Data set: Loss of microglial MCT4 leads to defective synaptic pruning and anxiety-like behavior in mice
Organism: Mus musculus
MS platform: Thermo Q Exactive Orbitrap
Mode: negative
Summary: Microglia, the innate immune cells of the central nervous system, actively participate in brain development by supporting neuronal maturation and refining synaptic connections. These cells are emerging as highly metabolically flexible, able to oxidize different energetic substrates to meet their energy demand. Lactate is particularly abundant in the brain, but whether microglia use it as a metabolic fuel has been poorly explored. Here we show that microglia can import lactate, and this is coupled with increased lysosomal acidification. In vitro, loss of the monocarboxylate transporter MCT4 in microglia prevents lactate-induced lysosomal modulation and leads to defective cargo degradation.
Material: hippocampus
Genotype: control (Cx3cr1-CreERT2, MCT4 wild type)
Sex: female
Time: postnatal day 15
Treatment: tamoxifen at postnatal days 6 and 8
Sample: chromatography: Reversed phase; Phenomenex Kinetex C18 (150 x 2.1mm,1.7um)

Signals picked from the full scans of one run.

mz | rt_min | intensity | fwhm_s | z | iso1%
187.918 | 1.17 | 4.6e3 | 32 | - | -
182.988 | 1.17 | 4.1e3 | 11 | - | -
232.978 | 1.17 | 4.0e3 | 6 | - | -
168.972 | 1.17 | 3.6e3 | 11 | - | -
142.982 | 1.17 | 3.6e3 | 12 | - | -
125.071 | 1.17 | 3.0e3 | 3 | - | -
252.969 | 1.18 | 7.2e3 | 42 | - | -
135.893 | 1.19 | 1.6e4 | 37 | - | -
180.921 | 1.19 | 8.4e3 | 35 | - | -
110.043 | 1.19 | 7.5e3 | 29 | - | -
117.029 | 1.19 | 6.8e3 | 48 | - | -
80.000 | 1.19 | 3.9e3 | 5 | - | -
238.912 | 1.19 | 3.4e3 | 3 | - | -
338.066 | 1.19 | 3.2e3 | 3 | - | -
122.958 | 1.20 | 3.7e3 | 11 | - | -
144.110 | 1.20 | 3.6e3 | 6 | - | -
235.978 | 1.20 | 3.3e3 | 4 | - | -
129.065 | 1.21 | 3.7e3 | 6 | - | -
246.074 | 1.21 | 3.5e3 | 3 | - | -
147.044 | 1.22 | 1.4e4 | 9 | - | -
204.063 | 1.22 | 6.5e3 | 14 | - | -
124.039 | 1.22 | 5.8e3 | 51 | - | -
83.031 | 1.22 | 3.6e3 | 11 | - | -
132.980 | 1.22 | 6.7e4 | 24 | - | -
99.924 | 1.22 | 1.2e4 | 55 | - | -
232.058 | 1.22 | 1.0e4 | 8 | - | -
354.061 | 1.22 | 9.4e3 | 32 | - | -
96.019 | 1.22 | 7.9e3 | 49 | - | -
271.940 | 1.22 | 7.6e3 | 44 | - | -
157.061 | 1.22 | 7.4e3 | 56 | - | -
173.056 | 1.22 | 5.5e3 | 40 | - | -
141.066 | 1.22 | 5.4e3 | 50 | - | -
318.929 | 1.22 | 4.9e3 | 3 | - | -
112.014 | 1.22 | 4.9e3 | 26 | - | -
156.065 | 1.22 | 3.9e3 | 14 | - | -
130.058 | 1.22 | 3.9e3 | 4 | - | -
237.870 | 1.22 | 3.8e3 | 19 | - | -
276.874 | 1.23 | 4.5e3 | 12 | - | -
238.968 | 1.23 | 4.2e3 | 21 | - | -
92.032 | 1.23 | 3.8e3 | 5 | - | -
148.918 | 1.23 | 3.2e3 | 8 | - | -
102.018 | 1.24 | 1.7e4 | 54 | - | -
171.076 | 1.24 | 3.4e3 | 13 | - | -
93.000 | 1.24 | 3.1e3 | 12 | - | -
187.071 | 1.24 | 3.0e3 | 9 | - | -
129.018 | 1.25 | 7.6e3 | 9 | - | -
240.870 | 1.25 | 5.8e3 | 40 | - | -
184.949 | 1.25 | 4.8e3 | 44 | - | -
194.923 | 1.25 | 4.4e3 | 9 | - | -
163.966 | 1.25 | 4.3e3 | 7 | - | -
185.081 | 1.25 | 3.7e3 | 10 | - | -
189.978 | 1.25 | 3.7e3 | 5 | - | -
190.967 | 1.25 | 3.4e3 | 14 | - | -
156.000 | 1.26 | 8.6e3 | 56 | - | -
164.963 | 1.26 | 4.4e3 | 19 | - | -
151.039 | 1.27 | 3.7e3 | 9 | - | -
111.044 | 1.27 | 3.2e3 | 10 | - | -
169.907 | 1.28 | 1.6e4 | 43 | - | -
192.910 | 1.28 | 1.0e4 | 32 | - | -
218.982 | 1.28 | 3.8e3 | 9 | - | -
156.040 | 1.28 | 3.0e3 | 6 | - | -
193.072 | 1.29 | 4.6e3 | 19 | - | -
303.083 | 1.29 | 4.6e3 | 5 | - | -
122.966 | 1.29 | 3.4e3 | 10 | - | -
108.936 | 1.29 | 3.3e3 | 8 | - | -
211.918 | 1.29 | 6.6e3 | 46 | - | -
115.013 | 1.30 | 1.1e4 | 49 | - | -
155.902 | 1.30 | 3.5e3 | 18 | - | -
178.902 | 1.30 | 2.9e3 | 2 | - | -
100.998 | 1.31 | 3.3e4 | 6 | - | -
99.990 | 1.31 | 6.9e3 | 12 | - | -
142.996 | 1.31 | 3.9e3 | 9 | - | -
158.938 | 1.33 | 9.8e3 | 49 | - | -
229.929 | 1.33 | 8.4e3 | 40 | - | -
118.941 | 1.33 | 6.7e3 | 28 | - | -
158.958 | 1.33 | 3.8e3 | 16 | - | -
144.110 | 1.33 | 3.6e3 | 9 | - | -
151.061 | 1.33 | 3.1e3 | 8 | - | -
132.980 | 1.34 | 6.3e4 | 3 | - | -
172.885 | 1.34 | 1.1e4 | 39 | - | -
73.015 | 1.34 | 8.8e3 | 44 | - | -
83.026 | 1.34 | 4.5e3 | 6 | - | -
196.935 | 1.34 | 4.3e3 | 13 | - | -
156.004 | 1.34 | 3.7e3 | 25 | - | -
204.983 | 1.34 | 3.0e3 | 8 | - | -
156.942 | 1.34 | 1.6e4 | 43 | - | -
216.853 | 1.34 | 6.6e3 | 35 | - | -
160.060 | 1.34 | 4.6e3 | 7 | - | -
87.027 | 1.34 | 3.9e3 | 19 | - | -
98.954 | 1.34 | 3.5e3 | 13 | - | -
194.939 | 1.34 | 3.4e3 | 5 | - | -
74.960 | 1.34 | 3.1e3 | 13 | - | -
226.948 | 1.34 | 3.1e3 | 4 | - | -
148.964 | 1.34 | 3.0e3 | 5 | - | -
80.024 | 1.34 | 3.0e3 | 6 | - | -
168.910 | 1.35 | 1.5e4 | 40 | - | -
210.920 | 1.35 | 1.0e4 | 44 | - | -
170.905 | 1.35 | 6.4e3 | 27 | - | -
94.982 | 1.35 | 4.6e3 | 5 | - | -
170.056 | 1.35 | 4.4e3 | 28 | - | -
252.925 | 1.35 | 4.0e3 | 3 | - | -
238.869 | 1.35 | 3.4e3 | 19 | - | -
182.988 | 1.36 | 3.5e3 | 4 | - | -
241.082 | 1.38 | 1.5e4 | 13 | - | -
146.995 | 1.38 | 5.9e3 | 11 | - | -
116.053 | 1.38 | 5.1e3 | 39 | - | -
80.000 | 1.38 | 4.6e3 | 5 | - | -
256.910 | 1.38 | 4.2e3 | 9 | - | -
270.942 | 1.38 | 4.0e3 | 22 | - | -
287.088 | 1.39 | 6.1e3 | 10 | - | -
94.039 | 1.39 | 3.3e3 | 7 | - | -
139.039 | 1.40 | 3.9e3 | 5 | - | -
142.995 | 1.40 | 3.6e3 | 4 | - | -
142.061 | 1.40 | 3.1e3 | 11 | - | -
145.051 | 1.41 | 4.8e3 | 8 | - | -
153.066 | 1.41 | 3.5e3 | 4 | - | -
239.899 | 1.41 | 3.4e3 | 4 | - | -
155.946 | 1.41 | 3.0e3 | 7 | - | -
159.101 | 1.41 | 3.3e3 | 9 | - | -
167.019 | 1.42 | 3.2e3 | 5 | - | -
299.098 | 1.42 | 3.1e3 | 5 | - | -
115.002 | 1.43 | 6.6e3 | 8 | - | -
156.907 | 1.43 | 4.2e3 | 6 | - | -
93.000 | 1.43 | 3.5e3 | 9 | - | -
82.016 | 1.43 | 3.2e3 | 12 | - | -
182.988 | 1.44 | 3.6e3 | 5 | - | -
189.979 | 1.44 | 3.1e3 | 3 | - | -
234.871 | 1.45 | 3.6e3 | 12 | - | -
96.959 | 1.46 | 7.1e4 | 9 | - | -
194.981 | 1.46 | 1.2e4 | 20 | - | -
134.959 | 1.46 | 1.0e4 | 22 | - | -
185.081 | 1.46 | 4.6e3 | 5 | - | -
244.982 | 1.46 | 3.6e3 | 6 | - | -
238.912 | 1.46 | 3.5e3 | 14 | - | -
152.970 | 1.47 | 2.2e4 | 20 | - | -
117.003 | 1.47 | 1.2e4 | 21 | - | -
193.962 | 1.47 | 1.1e4 | 47 | - | -
223.976 | 1.47 | 4.3e3 | 25 | - | -
104.985 | 1.47 | 3.3e3 | 13 | - | -
168.947 | 1.48 | 3.5e4 | 40 | - | -
212.916 | 1.48 | 4.7e3 | 35 | - | -
184.967 | 1.48 | 4.4e3 | 19 | - | -
186.899 | 1.49 | 3.0e3 | 4 | - | -
159.014 | 1.50 | 2.5e4 | 23 | - | -
326.110 | 1.50 | 4.9e3 | 6 | - | -
222.914 | 1.50 | 4.0e3 | 28 | - | -
163.966 | 1.50 | 3.1e3 | 3 | - | -
104.983 | 1.50 | 3.0e3 | 13 | - | -
175.963 | 1.50 | 2.9e3 | 5 | - | -
150.937 | 1.51 | 1.7e4 | 40 | - | -
198.953 | 1.51 | 5.9e3 | 37 | - | -
83.026 | 1.51 | 3.8e3 | 3 | - | -
232.978 | 1.51 | 2.9e3 | 3 | - | -
222.976 | 1.52 | 3.1e4 | 24 | - | -
312.095 | 1.52 | 6.7e3 | 9 | - | -
256.910 | 1.52 | 4.8e3 | 7 | - | -
137.045 | 1.52 | 3.4e3 | 4 | - | -
80.000 | 1.52 | 3.0e3 | 6 | - | -
215.009 | 1.53 | 5.2e3 | 39 | - | -
192.933 | 1.53 | 4.9e3 | 32 | - | -
237.870 | 1.53 | 3.0e3 | 3 | - | -
180.965 | 1.53 | 2.2e4 | 22 | 1 | 17
74.992 | 1.53 | 1.4e4 | 21 | - | -
184.937 | 1.53 | 9.4e3 | 41 | - | -
109.940 | 1.53 | 6.0e3 | 41 | - | -
240.932 | 1.53 | 4.2e3 | 19 | - | -
194.939 | 1.53 | 3.3e3 | 9 | - | -
236.992 | 1.54 | 1.1e4 | 21 | - | -
158.958 | 1.54 | 3.8e3 | 8 | - | -
148.961 | 1.55 | 4.8e3 | 19 | - | -
160.014 | 1.55 | 4.7e3 | 16 | - | -
84.989 | 1.56 | 9.9e4 | 2 | - | -
160.060 | 1.56 | 4.5e3 | 11 | - | -
168.972 | 1.56 | 3.4e3 | 6 | - | -
176.956 | 1.56 | 3.2e3 | 7 | - | -
238.954 | 1.57 | 2.4e4 | 42 | - | -
164.938 | 1.57 | 5.9e3 | 34 | - | -
246.962 | 1.57 | 4.5e3 | 13 | - | -
128.045 | 1.57 | 4.1e3 | 9 | - | -
234.944 | 1.57 | 3.7e3 | 11 | - | -
132.980 | 1.58 | 7.6e4 | 16 | - | -
197.903 | 1.58 | 1.0e4 | 39 | - | -
242.979 | 1.58 | 6.2e3 | 42 | - | -
142.995 | 1.58 | 4.2e3 | 10 | - | -
182.962 | 1.58 | 4.1e3 | 15 | - | -
254.997 | 1.58 | 4.0e3 | 14 | - | -
244.907 | 1.58 | 4.0e3 | 14 | - | -
214.896 | 1.58 | 3.7e3 | 32 | - | -
182.988 | 1.58 | 3.4e3 | 4 | - | -
159.065 | 1.58 | 3.3e3 | 4 | - | -
74.960 | 1.58 | 3.3e3 | 9 | - | -
144.998 | 1.59 | 5.0e4 | 24 | 1 | 14
208.960 | 1.59 | 4.3e4 | 24 | 1 | 15
196.943 | 1.59 | 3.7e4 | 41 | - | -
102.987 | 1.59 | 2.1e4 | 23 | - | -
215.913 | 1.59 | 1.3e4 | 36 | - | -
135.956 | 1.59 | 1.2e4 | 42 | - | -
76.986 | 1.59 | 1.1e4 | 42 | - | -
186.953 | 1.59 | 8.8e3 | 20 | - | -
220.928 | 1.59 | 7.8e3 | 15 | - | -
